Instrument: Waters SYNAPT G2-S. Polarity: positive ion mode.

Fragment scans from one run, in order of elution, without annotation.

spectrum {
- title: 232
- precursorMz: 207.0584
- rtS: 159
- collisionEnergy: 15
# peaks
(163.0319, 100)
(132.9046, 84)
(164.0399, 65)
(136.0243, 38)
(149.9060, 28)
(149.9187, 21)
(181.1028, 20)
(138.9661, 20)
(162.0076, 19)
(178.0770, 18)
(167.0137, 16)
(165.0419, 15)
(120.9495, 13)
(98.9607, 12)
}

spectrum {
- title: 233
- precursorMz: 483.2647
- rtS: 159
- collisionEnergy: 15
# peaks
(483.2624, 100)
(86.0967, 18)
(127.0860, 18)
(145.0505, 17)
(478.8925, 16)
(269.9747, 16)
(373.1515, 14)
(477.1670, 14)
(426.2433, 14)
(282.9300, 13)
(84.0805, 12)
(115.0414, 12)
(161.9804, 12)
(209.1198, 11)
}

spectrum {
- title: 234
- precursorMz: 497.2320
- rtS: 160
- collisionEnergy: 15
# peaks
(497.2346, 100)
(240.1509, 75)
(448.1855, 57)
(351.0791, 55)
(240.7373, 53)
(273.2872, 50)
(280.1561, 48)
(70.0650, 41)
(187.1143, 36)
(332.4106, 34)
(361.2314, 34)
(316.9007, 33)
(409.6812, 32)
(452.7136, 32)
}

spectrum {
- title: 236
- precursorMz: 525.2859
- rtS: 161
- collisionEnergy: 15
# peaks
(525.2858, 100)
}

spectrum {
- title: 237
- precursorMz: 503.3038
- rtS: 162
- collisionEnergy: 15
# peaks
(477.9753, 100)
(184.1351, 59)
(238.1198, 51)
(242.1943, 51)
(131.0494, 41)
(263.0424, 41)
(133.0877, 38)
(432.7133, 37)
(444.4010, 37)
(87.0435, 35)
(89.0584, 35)
(175.0860, 32)
(336.7573, 32)
(173.1354, 31)
}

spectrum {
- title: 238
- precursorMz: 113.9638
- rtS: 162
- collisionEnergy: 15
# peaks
(87.0701, 100)
}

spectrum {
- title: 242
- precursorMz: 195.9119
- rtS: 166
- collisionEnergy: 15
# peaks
(126.0673, 100)
(191.2462, 67)
(93.1132, 61)
(150.0472, 61)
(121.0655, 53)
(138.0572, 42)
(87.8939, 41)
(65.9168, 41)
(178.0750, 38)
(113.9651, 35)
(135.9189, 35)
(153.8984, 35)
(177.9641, 35)
(84.0719, 33)
}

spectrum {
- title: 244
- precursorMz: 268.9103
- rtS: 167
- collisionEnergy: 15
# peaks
(145.0191, 100)
(77.0417, 71)
(267.1414, 68)
(114.0991, 52)
(226.0976, 51)
(210.8848, 46)
(227.1006, 45)
(120.9520, 44)
(152.0656, 43)
(175.9938, 43)
(103.0561, 42)
(155.9138, 39)
(193.8913, 38)
(81.9596, 36)
}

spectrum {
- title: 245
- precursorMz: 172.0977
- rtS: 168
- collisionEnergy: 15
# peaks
(89.9403, 100)
(79.0553, 46)
(112.0186, 38)
(130.0622, 38)
(134.9105, 35)
(97.9679, 32)
(112.9544, 22)
(118.0628, 20)
(158.0951, 19)
}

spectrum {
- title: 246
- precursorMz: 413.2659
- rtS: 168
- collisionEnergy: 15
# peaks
(168.0086, 100)
(129.0231, 91)
(249.8316, 80)
(70.0642, 76)
(162.1310, 71)
(357.9024, 64)
(204.8383, 62)
(208.0210, 60)
(296.9649, 60)
(110.0704, 58)
(133.0971, 56)
(225.0631, 56)
(339.9637, 56)
(146.9901, 56)
}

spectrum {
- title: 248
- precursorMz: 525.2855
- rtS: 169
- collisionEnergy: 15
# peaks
(525.2864, 100)
(363.2294, 2)
(347.8870, 2)
(205.9865, 2)
(70.0656, 1)
(392.0984, 1)
(483.2828, 1)
(478.4291, 1)
(481.2418, 1)
(84.9493, 1)
(462.1686, 1)
(494.5100, 1)
(72.0820, 1)
(182.8281, 1)
}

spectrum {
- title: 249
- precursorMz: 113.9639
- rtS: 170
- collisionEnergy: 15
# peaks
(100.7164, 100)
}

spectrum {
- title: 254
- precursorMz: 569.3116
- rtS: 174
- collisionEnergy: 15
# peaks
(569.3123, 100)
(569.2813, 1)
}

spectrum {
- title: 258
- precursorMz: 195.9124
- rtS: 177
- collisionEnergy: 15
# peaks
(72.9381, 100)
(114.9692, 93)
(96.9613, 63)
(98.9613, 47)
(113.9650, 45)
(138.9680, 44)
(71.9297, 41)
(97.9523, 33)
(117.9335, 30)
(96.9582, 29)
(120.9562, 27)
(168.1014, 27)
(126.9045, 25)
(138.9979, 23)
}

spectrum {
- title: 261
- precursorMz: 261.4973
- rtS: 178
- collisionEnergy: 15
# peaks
(151.9230, 100)
(133.9114, 85)
(132.9018, 74)
(243.0895, 58)
(129.9049, 52)
(248.1695, 50)
(224.0513, 48)
(160.9072, 35)
(130.9452, 32)
(132.0813, 32)
(157.8977, 32)
(103.0567, 31)
(179.9303, 29)
(223.1114, 29)
}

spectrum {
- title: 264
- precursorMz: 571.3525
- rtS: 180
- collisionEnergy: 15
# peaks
(571.3522, 100)
(518.5005, 41)
(86.0970, 25)
(249.2136, 19)
(508.2442, 18)
(545.5917, 18)
(184.0744, 18)
(333.0760, 18)
(450.0598, 18)
(355.3156, 17)
(211.1421, 17)
(440.1879, 16)
(428.3577, 16)
(542.7610, 16)
}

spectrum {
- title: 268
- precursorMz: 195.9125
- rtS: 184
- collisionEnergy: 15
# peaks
(113.9632, 100)
(72.9355, 76)
(154.9462, 43)
(180.0914, 43)
(116.9306, 40)
(110.9717, 32)
(112.9669, 32)
(150.1710, 27)
(120.9545, 25)
(138.9621, 25)
(90.9470, 20)
}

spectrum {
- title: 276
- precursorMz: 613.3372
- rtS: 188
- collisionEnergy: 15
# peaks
(613.3372, 100)
}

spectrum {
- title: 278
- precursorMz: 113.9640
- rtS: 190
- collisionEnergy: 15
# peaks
(59.9795, 100)
(97.9343, 97)
(110.0222, 75)
(102.9971, 69)
(63.0784, 67)
(53.0222, 58)
(106.0208, 50)
(67.8885, 44)
(51.0819, 42)
(97.9284, 42)
(66.0437, 39)
(93.1110, 39)
}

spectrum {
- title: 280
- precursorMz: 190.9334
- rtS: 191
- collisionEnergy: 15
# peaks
(81.0475, 100)
(133.9039, 71)
(168.9280, 71)
(97.1309, 44)
(137.0615, 44)
(111.9698, 32)
(77.0384, 31)
(107.0509, 31)
}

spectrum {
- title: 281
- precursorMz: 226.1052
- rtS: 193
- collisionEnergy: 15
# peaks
(132.9034, 100)
(168.9184, 68)
(167.9165, 64)
(149.9034, 42)
(118.0726, 33)
(118.9466, 33)
(156.8882, 33)
(150.9137, 30)
(188.1153, 29)
(140.0672, 23)
(154.0741, 22)
(134.0972, 22)
(185.1046, 21)
(170.9467, 18)
}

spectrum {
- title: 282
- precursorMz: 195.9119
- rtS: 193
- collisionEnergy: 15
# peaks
(98.9554, 100)
(113.9633, 56)
(173.9309, 49)
(151.9206, 41)
(103.1187, 36)
(156.8886, 30)
(98.9604, 18)
}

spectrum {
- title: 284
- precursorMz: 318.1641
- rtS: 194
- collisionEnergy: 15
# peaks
(99.9389, 100)
(311.7336, 89)
(250.1429, 86)
(255.8335, 82)
(132.9044, 72)
(225.1280, 67)
(128.9624, 62)
(216.8539, 56)
(307.2056, 56)
(189.8756, 54)
(265.2362, 53)
(269.7771, 52)
(184.8848, 51)
(232.8081, 49)
}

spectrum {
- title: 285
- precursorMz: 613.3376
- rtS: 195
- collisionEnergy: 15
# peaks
(613.3376, 100)
(392.1903, 1)
(388.6977, 1)
(218.0756, 1)
(544.4021, 1)
}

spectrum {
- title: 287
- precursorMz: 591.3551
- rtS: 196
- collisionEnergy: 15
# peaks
(70.0652, 100)
(333.7616, 66)
(425.3044, 49)
(83.0591, 46)
(292.0255, 45)
(498.7048, 38)
(339.1381, 37)
(408.1800, 37)
(366.2222, 36)
(402.0381, 35)
(413.1115, 33)
(375.6792, 32)
(473.1936, 30)
(506.4774, 30)
}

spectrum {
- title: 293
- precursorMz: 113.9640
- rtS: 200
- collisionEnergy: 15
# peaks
(71.7158, 100)
}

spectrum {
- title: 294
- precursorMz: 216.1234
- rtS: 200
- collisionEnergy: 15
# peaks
(118.9180, 100)
(132.9279, 95)
(115.0555, 93)
(99.0454, 81)
(117.0071, 70)
(156.0801, 68)
(104.0485, 60)
(188.9845, 60)
(140.0692, 54)
(128.0643, 53)
(136.9834, 49)
(203.0795, 47)
(173.0699, 37)
(139.9331, 35)
}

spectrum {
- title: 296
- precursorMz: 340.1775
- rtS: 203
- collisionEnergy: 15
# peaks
(340.1779, 100)
(198.0963, 63)
(209.0209, 53)
(277.9838, 53)
(111.1374, 49)
(136.0914, 49)
(275.8853, 49)
(164.0428, 47)
(190.9254, 46)
(198.0553, 46)
(243.0044, 45)
(161.1370, 44)
(221.7945, 44)
(324.3755, 43)
}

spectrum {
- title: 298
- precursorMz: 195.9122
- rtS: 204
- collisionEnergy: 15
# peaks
(113.9657, 100)
(138.9623, 50)
(96.9606, 48)
(105.9594, 48)
(135.0423, 48)
(136.0498, 38)
(156.9605, 32)
(113.9414, 26)
(136.8818, 26)
(113.9589, 20)
(192.9435, 18)
(100.9568, 18)
(108.0391, 18)
(173.8826, 16)
}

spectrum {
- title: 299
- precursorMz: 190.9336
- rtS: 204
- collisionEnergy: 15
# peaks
(135.0464, 100)
(107.0498, 90)
(120.0049, 86)
(132.9058, 84)
(123.9575, 69)
(120.8490, 47)
(105.0456, 37)
(134.0471, 37)
(135.1088, 33)
(68.9431, 29)
}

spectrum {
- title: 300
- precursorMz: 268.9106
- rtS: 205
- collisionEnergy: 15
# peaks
(168.0691, 100)
(184.0399, 73)
(156.8914, 67)
(112.1091, 46)
(166.9359, 46)
(99.9699, 45)
(179.8559, 44)
(182.0276, 43)
(154.0450, 43)
(159.0779, 41)
(208.1159, 38)
(187.0159, 36)
(228.8917, 36)
(241.0867, 35)
}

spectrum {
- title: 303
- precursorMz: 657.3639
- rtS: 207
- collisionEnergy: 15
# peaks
(657.3641, 100)
(609.9182, 1)
(581.0026, 1)
}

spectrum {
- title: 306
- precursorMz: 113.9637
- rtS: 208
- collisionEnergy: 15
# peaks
(85.3676, 100)
}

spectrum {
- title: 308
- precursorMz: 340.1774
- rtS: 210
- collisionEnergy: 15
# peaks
(340.1778, 100)
(213.0409, 18)
(95.9519, 15)
(51.0148, 15)
(271.8405, 13)
(230.2289, 12)
(266.7223, 11)
(253.8634, 11)
(277.8272, 11)
(302.8518, 10)
(271.7801, 10)
(204.0402, 9)
(178.9569, 9)
(257.1122, 9)
}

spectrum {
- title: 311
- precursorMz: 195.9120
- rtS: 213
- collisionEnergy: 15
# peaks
(110.9748, 100)
(138.9657, 49)
(72.9371, 34)
(156.9771, 31)
(128.9012, 23)
(148.0615, 23)
(90.9484, 22)
(116.9247, 22)
(180.0371, 21)
(117.9594, 17)
(179.0797, 14)
(71.0058, 13)
(94.9665, 13)
(148.0677, 10)
}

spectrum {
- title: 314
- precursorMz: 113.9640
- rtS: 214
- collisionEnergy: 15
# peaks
(87.1243, 100)
(58.0751, 91)
(55.9533, 70)
(90.0688, 52)
(51.9164, 46)
(84.9294, 42)
(105.0552, 40)
(73.9142, 37)
(78.0930, 30)
(85.0192, 26)
(94.8874, 26)
(108.1377, 26)
}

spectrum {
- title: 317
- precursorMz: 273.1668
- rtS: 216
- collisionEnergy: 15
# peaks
(273.1659, 100)
(155.8587, 20)
(121.0295, 14)
(150.9138, 13)
(181.0975, 13)
(217.0673, 13)
(128.8752, 12)
(132.9035, 12)
(144.8667, 11)
(184.1781, 11)
(124.0094, 10)
(111.9449, 10)
(156.8236, 9)
(152.9883, 9)
}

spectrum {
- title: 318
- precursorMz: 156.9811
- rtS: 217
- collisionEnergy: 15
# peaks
(117.9556, 100)
(129.0642, 86)
(124.9897, 63)
(99.9480, 58)
(117.9618, 57)
(97.9661, 56)
(115.9646, 56)
}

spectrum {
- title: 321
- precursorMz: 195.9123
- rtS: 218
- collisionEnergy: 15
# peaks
(136.0470, 100)
(96.9620, 47)
(177.0702, 46)
(76.0298, 43)
(116.9290, 38)
(92.0587, 36)
(113.9654, 36)
(175.9176, 36)
(70.9420, 35)
(150.9112, 35)
(156.9659, 33)
(180.0373, 25)
(56.9652, 24)
(157.0865, 22)
}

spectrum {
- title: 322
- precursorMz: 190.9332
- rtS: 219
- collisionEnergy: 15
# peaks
(135.0447, 100)
(107.0498, 98)
(168.9913, 65)
(132.9056, 48)
(116.9146, 42)
(151.0051, 35)
(151.0844, 34)
(189.0657, 28)
(136.0444, 25)
}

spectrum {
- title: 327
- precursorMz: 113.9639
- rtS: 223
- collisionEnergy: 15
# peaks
(98.0681, 100)
(60.7543, 83)
}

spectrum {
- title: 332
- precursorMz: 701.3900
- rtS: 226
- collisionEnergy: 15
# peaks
(701.3901, 100)
(506.2923, 1)
(195.8213, 1)
(199.0987, 1)
(674.1616, 1)
(686.2310, 1)
(373.6848, 1)
(553.0151, 1)
(395.3336, 1)
(130.9691, 1)
(193.8408, 1)
(343.7028, 1)
(365.3989, 1)
(246.0736, 1)
}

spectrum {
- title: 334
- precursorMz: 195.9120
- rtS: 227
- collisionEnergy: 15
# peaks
(113.9617, 100)
(140.9526, 93)
(113.9856, 90)
(140.0684, 60)
(71.9315, 58)
(132.9023, 54)
(139.9539, 48)
(172.9582, 48)
(115.9652, 42)
(70.9425, 33)
(173.0796, 33)
(156.8895, 33)
(115.0509, 25)
(138.9504, 25)
}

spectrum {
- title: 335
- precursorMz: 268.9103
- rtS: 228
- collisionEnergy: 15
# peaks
(132.9039, 100)
(144.0401, 100)
(198.9350, 84)
(265.0464, 80)
(199.9342, 78)
(149.9202, 69)
(186.1292, 60)
(155.8617, 58)
(174.0533, 49)
(192.9167, 49)
(244.0584, 49)
(147.9127, 47)
(156.8876, 47)
(118.9203, 45)
}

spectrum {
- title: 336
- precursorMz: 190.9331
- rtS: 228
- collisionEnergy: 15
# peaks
(116.9314, 100)
(73.1066, 97)
(135.0472, 97)
(150.9165, 90)
(141.9571, 79)
(132.9060, 66)
(144.0480, 66)
(115.0524, 52)
(123.0904, 48)
(132.0773, 48)
}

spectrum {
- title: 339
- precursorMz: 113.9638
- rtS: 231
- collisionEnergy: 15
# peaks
(50.5347, 100)
(72.9478, 89)
(105.2629, 77)
(50.5125, 54)
(50.6970, 40)
}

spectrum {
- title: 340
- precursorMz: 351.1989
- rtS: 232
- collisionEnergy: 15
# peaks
(123.0451, 100)
(221.9268, 100)
(312.8044, 76)
(159.0894, 74)
(268.2136, 68)
(115.1399, 64)
(236.8634, 62)
(246.8420, 62)
(294.8422, 60)
(347.1829, 60)
(251.8711, 58)
(145.1022, 56)
(266.8524, 56)
(185.1308, 52)
}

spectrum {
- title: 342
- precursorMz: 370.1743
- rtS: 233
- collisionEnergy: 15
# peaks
(248.8344, 100)
(253.8075, 86)
(145.0179, 76)
(192.8631, 76)
(177.7807, 70)
(156.0090, 66)
(291.7938, 58)
(71.0477, 54)
(212.8449, 49)
(286.1210, 47)
(142.0274, 46)
(294.8010, 45)
(311.7940, 43)
(288.1989, 42)
}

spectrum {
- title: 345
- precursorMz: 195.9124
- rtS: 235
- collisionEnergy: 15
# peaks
(138.9619, 100)
(72.9381, 75)
(134.8956, 57)
(115.9641, 55)
(117.9345, 48)
(92.9307, 40)
(106.0187, 39)
(96.9643, 38)
(157.0751, 34)
(96.9597, 32)
(137.9674, 32)
(159.0897, 32)
(97.0084, 17)
(109.8641, 16)
}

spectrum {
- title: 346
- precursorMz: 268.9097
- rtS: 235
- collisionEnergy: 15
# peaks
(155.0860, 100)
(139.8651, 96)
(55.9337, 94)
(148.9183, 94)
(184.9381, 85)
(84.9595, 83)
(182.9346, 70)
(135.0406, 68)
(224.1078, 68)
(209.2307, 66)
(170.0850, 60)
(228.9058, 55)
(146.8953, 53)
(140.9613, 51)
}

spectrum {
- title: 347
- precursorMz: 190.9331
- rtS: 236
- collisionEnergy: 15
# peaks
(74.9255, 100)
(79.0538, 100)
(122.9705, 66)
(116.9654, 62)
(189.0645, 53)
(133.0751, 49)
(177.0469, 49)
(111.9681, 40)
(107.0472, 38)
(113.0003, 32)
}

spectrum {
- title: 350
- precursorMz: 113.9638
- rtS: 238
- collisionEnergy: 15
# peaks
(99.1053, 100)
(94.0042, 88)
(59.9932, 61)
(85.9034, 47)
(65.9044, 43)
(75.9831, 29)
}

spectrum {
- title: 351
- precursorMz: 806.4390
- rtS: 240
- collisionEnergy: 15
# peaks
(777.4424, 100)
(620.5350, 92)
(70.0647, 77)
(787.4308, 67)
(282.1060, 63)
(524.8198, 58)
(184.0746, 53)
(169.1331, 41)
(763.5839, 38)
(778.3663, 38)
(501.5368, 37)
(415.2178, 33)
(382.3143, 31)
(389.2407, 26)
}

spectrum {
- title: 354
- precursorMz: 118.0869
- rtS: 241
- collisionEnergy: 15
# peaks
(118.0879, 100)
}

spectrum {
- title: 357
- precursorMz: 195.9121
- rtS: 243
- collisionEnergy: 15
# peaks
(145.0745, 100)
(71.9300, 96)
(106.8951, 70)
(132.9046, 70)
(155.0742, 63)
(82.0660, 61)
(133.1062, 57)
(115.9634, 52)
(140.9588, 49)
(114.9594, 48)
(113.9626, 46)
(108.0528, 39)
(72.9366, 39)
(117.1024, 35)
}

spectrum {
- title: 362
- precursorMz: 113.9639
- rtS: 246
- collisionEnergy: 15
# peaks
(60.8862, 100)
(110.9597, 84)
(86.9172, 82)
(67.9208, 56)
(106.0628, 53)
(86.9700, 48)
(104.8515, 48)
(98.0743, 30)
}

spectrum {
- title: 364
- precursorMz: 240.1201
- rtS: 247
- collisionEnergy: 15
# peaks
(167.9157, 100)
(134.9174, 97)
(71.9303, 84)
(135.8995, 71)
(151.9049, 69)
(223.9019, 64)
(214.8298, 57)
(198.0748, 55)
(164.0429, 52)
(137.9791, 45)
(156.8906, 45)
(184.8605, 41)
(158.9069, 40)
(173.0679, 38)
}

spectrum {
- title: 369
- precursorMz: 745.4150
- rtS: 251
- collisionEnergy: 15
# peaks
(745.4158, 100)
(503.4327, 1)
(492.3185, 1)
(557.9555, 1)
(356.1263, 1)
(662.8625, 1)
(641.7106, 1)
(312.2457, 1)
(79.9413, 1)
(222.8849, 1)
(686.6030, 1)
(217.8094, 1)
(327.8922, 1)
(360.9771, 1)
}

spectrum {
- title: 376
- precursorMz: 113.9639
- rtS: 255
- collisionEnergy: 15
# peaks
(89.9320, 100)
(99.0992, 48)
(67.5576, 41)
}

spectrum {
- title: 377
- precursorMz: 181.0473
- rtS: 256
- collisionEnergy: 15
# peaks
(156.9971, 100)
(98.9607, 85)
(165.0437, 84)
(104.9572, 73)
(53.9635, 67)
(97.9657, 61)
(112.0000, 56)
(149.1964, 55)
(140.9005, 47)
(153.0694, 47)
(133.0473, 45)
(125.9718, 44)
(143.8972, 40)
(84.9590, 36)
}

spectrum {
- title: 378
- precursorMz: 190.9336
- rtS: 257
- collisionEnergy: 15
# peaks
(107.0487, 100)
(113.9609, 71)
(135.0437, 67)
(112.9669, 59)
(105.9638, 53)
(150.9142, 53)
(113.9536, 49)
(148.9222, 42)
(116.9324, 35)
(188.0573, 32)
(162.0307, 31)
(132.9014, 29)
(110.0189, 24)
(88.9582, 23)
}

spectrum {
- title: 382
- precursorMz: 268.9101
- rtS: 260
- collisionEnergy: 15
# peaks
(198.9311, 100)
(244.7948, 79)
(190.9488, 72)
(116.9363, 72)
(210.8810, 71)
(148.9230, 71)
(201.1781, 69)
(216.9354, 63)
(132.9005, 57)
(216.9403, 56)
(169.9087, 55)
(110.0981, 50)
(137.0271, 48)
(208.9448, 45)
}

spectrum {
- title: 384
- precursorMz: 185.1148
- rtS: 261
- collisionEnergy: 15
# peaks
(83.0093, 100)
(146.9433, 93)
(99.9678, 61)
(76.9530, 52)
(146.9002, 50)
(93.9661, 42)
(98.9846, 38)
(84.9608, 36)
}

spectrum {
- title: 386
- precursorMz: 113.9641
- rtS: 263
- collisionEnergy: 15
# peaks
(69.9089, 100)
(104.0748, 83)
(104.1003, 77)
(79.0454, 64)
(57.9357, 62)
(59.9999, 54)
(97.0508, 52)
(73.8889, 38)
(80.1148, 33)
}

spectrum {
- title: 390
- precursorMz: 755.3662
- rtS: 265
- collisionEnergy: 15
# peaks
(675.1752, 100)
(339.1223, 88)
(284.1585, 81)
(570.3446, 81)
(321.1431, 80)
(75.0272, 73)
(307.1332, 73)
(436.1256, 66)
(541.1780, 66)
(203.0674, 61)
(684.5839, 61)
(576.2822, 59)
(606.5513, 54)
(256.0885, 51)
}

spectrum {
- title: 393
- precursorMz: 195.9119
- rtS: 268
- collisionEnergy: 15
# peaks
(170.0964, 100)
(76.9358, 25)
(143.0691, 23)
(113.9646, 16)
(115.9622, 12)
(127.9040, 12)
(115.0519, 11)
(97.9315, 9)
(111.9847, 8)
(139.0039, 8)
(77.0195, 7)
(89.9390, 7)
(120.9534, 7)
(138.9663, 7)
}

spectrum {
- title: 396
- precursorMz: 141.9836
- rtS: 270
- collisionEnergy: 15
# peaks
(100.9561, 100)
(118.9658, 51)
(98.9594, 41)
(128.0632, 32)
}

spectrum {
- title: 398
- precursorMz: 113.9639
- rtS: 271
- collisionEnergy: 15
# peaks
(68.9894, 100)
(107.1038, 98)
(103.0793, 69)
(103.8724, 58)
(76.0946, 44)
(99.1289, 35)
(87.9850, 33)
}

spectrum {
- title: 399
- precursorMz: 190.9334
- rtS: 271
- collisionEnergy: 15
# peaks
(135.0427, 100)
(135.0489, 81)
(104.9605, 60)
(144.0846, 53)
(107.0487, 47)
(118.0550, 38)
(137.8273, 38)
(160.0981, 36)
(179.0712, 36)
(150.9127, 35)
(133.0542, 35)
(168.9230, 31)
(168.9511, 29)
(132.9021, 27)
}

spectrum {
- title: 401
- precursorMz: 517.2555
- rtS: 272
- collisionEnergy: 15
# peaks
(517.2529, 100)
(163.0315, 33)
(165.0297, 16)
(401.3206, 16)
(191.0622, 13)
(509.1957, 12)
(503.2323, 12)
(440.1314, 11)
(272.8265, 10)
(273.8161, 10)
(420.3911, 10)
(441.7900, 10)
(192.0676, 10)
(189.0518, 9)
}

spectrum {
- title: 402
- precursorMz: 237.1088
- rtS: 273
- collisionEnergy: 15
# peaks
(132.9038, 100)
(150.9159, 57)
(133.9134, 49)
(149.9086, 28)
(193.1233, 18)
(151.9213, 17)
(195.9107, 16)
(167.9151, 15)
(154.8949, 12)
(151.1711, 11)
(234.7547, 11)
(133.1431, 11)
(222.0764, 11)
(168.8667, 10)
}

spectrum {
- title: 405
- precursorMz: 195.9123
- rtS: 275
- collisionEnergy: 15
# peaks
(140.0437, 100)
(120.9507, 77)
(117.0426, 65)
(89.9408, 62)
(113.9634, 55)
(128.0598, 51)
(151.0767, 49)
(75.9364, 48)
(169.0686, 39)
(115.0557, 38)
(153.0662, 36)
(128.9010, 33)
(124.9023, 32)
(139.0041, 29)
}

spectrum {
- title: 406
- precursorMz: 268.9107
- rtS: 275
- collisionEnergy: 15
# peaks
(220.8789, 100)
(126.9834, 84)
(178.9159, 59)
(165.9228, 57)
(191.0382, 56)
(192.8821, 56)
(156.8875, 54)
(169.8998, 54)
(154.0634, 50)
(189.8630, 49)
(88.9574, 47)
(164.9286, 47)
(230.9008, 47)
(156.1456, 44)
}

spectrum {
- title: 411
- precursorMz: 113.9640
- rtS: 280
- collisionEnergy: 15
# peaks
(58.9163, 100)
(105.9458, 76)
}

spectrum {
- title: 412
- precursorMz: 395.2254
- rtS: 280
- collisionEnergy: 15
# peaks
(178.0479, 100)
(315.8221, 85)
(320.7571, 80)
(228.1331, 78)
(89.0597, 76)
(204.8390, 76)
(293.8271, 74)
(354.7675, 72)
(173.8738, 70)
(278.7935, 70)
(317.1027, 70)
(288.1585, 67)
(357.8477, 63)
(249.8351, 61)
}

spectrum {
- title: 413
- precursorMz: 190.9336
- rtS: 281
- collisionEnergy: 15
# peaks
(107.0475, 100)
(132.9038, 73)
(165.0718, 73)
(135.0439, 50)
(150.0470, 44)
(146.0589, 42)
(168.9242, 32)
(111.9819, 30)
(111.9668, 26)
(148.0527, 26)
(147.8529, 24)
}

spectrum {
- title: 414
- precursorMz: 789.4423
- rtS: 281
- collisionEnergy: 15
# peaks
(789.4472, 100)
(789.4320, 59)
(129.1040, 3)
(522.9943, 2)
(496.2577, 2)
(714.5048, 2)
(250.1144, 2)
(480.2505, 2)
(746.8793, 2)
(548.3141, 2)
(582.2473, 2)
(668.3861, 2)
(624.2213, 2)
(778.9503, 1)
}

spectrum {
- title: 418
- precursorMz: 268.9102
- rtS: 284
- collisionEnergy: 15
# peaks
(132.9060, 100)
(93.0723, 75)
(209.8714, 68)
(171.9333, 65)
(244.8431, 64)
(167.8681, 55)
(184.1090, 55)
(251.1219, 53)
(151.9145, 49)
(200.9264, 40)
(138.0215, 39)
(111.8918, 35)
(166.9863, 32)
(198.9282, 30)
}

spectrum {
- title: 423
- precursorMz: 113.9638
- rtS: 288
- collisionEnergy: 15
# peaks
(106.6848, 100)
(93.5914, 25)
(89.1977, 18)
}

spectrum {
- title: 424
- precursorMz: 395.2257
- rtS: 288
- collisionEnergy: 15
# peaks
(140.0718, 100)
(296.3294, 98)
(275.8502, 94)
(311.1036, 90)
(314.2939, 90)
(341.2301, 88)
(248.8267, 80)
(305.0382, 78)
(274.1497, 75)
(308.6796, 71)
(186.8692, 67)
(283.7535, 65)
(171.0492, 57)
(200.1100, 57)
}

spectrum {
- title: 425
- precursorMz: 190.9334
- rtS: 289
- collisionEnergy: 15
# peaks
(135.0421, 100)
(181.0763, 79)
(167.9145, 61)
(132.9061, 56)
(87.9697, 54)
(168.9268, 37)
(94.9814, 26)
}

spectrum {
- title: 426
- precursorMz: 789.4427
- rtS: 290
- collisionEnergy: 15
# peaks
(789.4326, 100)
(492.5752, 45)
(789.4462, 35)
(474.2785, 31)
(641.6554, 30)
(186.9725, 28)
(656.5527, 27)
(521.1809, 26)
(718.8253, 25)
(344.1570, 24)
(626.5955, 24)
(741.9964, 23)
(256.2597, 21)
(692.1347, 20)
}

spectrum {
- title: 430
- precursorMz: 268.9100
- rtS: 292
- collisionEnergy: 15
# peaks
(149.9061, 100)
(167.9184, 80)
(194.9044, 73)
(116.8913, 70)
(155.8596, 56)
(134.9066, 46)
(195.9153, 46)
(197.0259, 42)
(212.8661, 42)
(151.9088, 40)
(258.7390, 40)
(180.9152, 40)
(209.1520, 39)
(264.2517, 39)
}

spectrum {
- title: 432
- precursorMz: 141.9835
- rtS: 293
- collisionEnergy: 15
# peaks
(87.0211, 100)
}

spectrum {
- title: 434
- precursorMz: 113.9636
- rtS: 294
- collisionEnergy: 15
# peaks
(72.9516, 100)
(97.0401, 75)
(111.8446, 65)
(53.9557, 62)
(58.9482, 55)
(98.1260, 54)
(64.0303, 44)
(90.9050, 42)
(53.0605, 40)
(106.0414, 37)
(109.0673, 34)
(90.8650, 25)
(87.0252, 25)
(99.0254, 24)
}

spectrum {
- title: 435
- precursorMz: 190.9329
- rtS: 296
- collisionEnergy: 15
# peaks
(118.0421, 100)
(132.9079, 50)
(134.8889, 38)
(170.9156, 37)
(135.0443, 35)
(105.0697, 33)
(149.0057, 27)
}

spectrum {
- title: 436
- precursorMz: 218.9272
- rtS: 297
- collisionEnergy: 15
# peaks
(137.8688, 100)
(118.9201, 79)
(132.9074, 48)
(133.9097, 37)
(209.8724, 31)
(150.9782, 30)
(204.0963, 28)
(116.9121, 27)
(138.9604, 25)
(131.9605, 24)
(130.0768, 23)
(177.9232, 23)
(179.0806, 23)
(136.0887, 19)
}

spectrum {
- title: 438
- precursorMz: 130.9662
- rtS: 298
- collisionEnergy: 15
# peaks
(71.9285, 100)
(98.9607, 94)
(103.0543, 69)
}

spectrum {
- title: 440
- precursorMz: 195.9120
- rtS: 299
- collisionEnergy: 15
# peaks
(72.9370, 100)
(91.0146, 48)
(100.9111, 41)
(125.1139, 41)
(152.0588, 41)
(90.0796, 40)
(71.8897, 38)
(115.9645, 34)
(118.9224, 34)
(109.9604, 32)
(55.9951, 31)
(132.9873, 29)
(162.1866, 28)
(99.8737, 28)
}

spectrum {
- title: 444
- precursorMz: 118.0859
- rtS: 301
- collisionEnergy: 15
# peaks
(118.0873, 100)
(83.8196, 23)
}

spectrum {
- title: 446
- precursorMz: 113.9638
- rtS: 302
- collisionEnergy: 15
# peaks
(109.0163, 100)
(92.0554, 53)
(81.0015, 51)
(92.9337, 51)
(107.9991, 43)
(103.9087, 28)
(93.9259, 27)
(56.9484, 26)
(85.9260, 20)
(52.9825, 19)
}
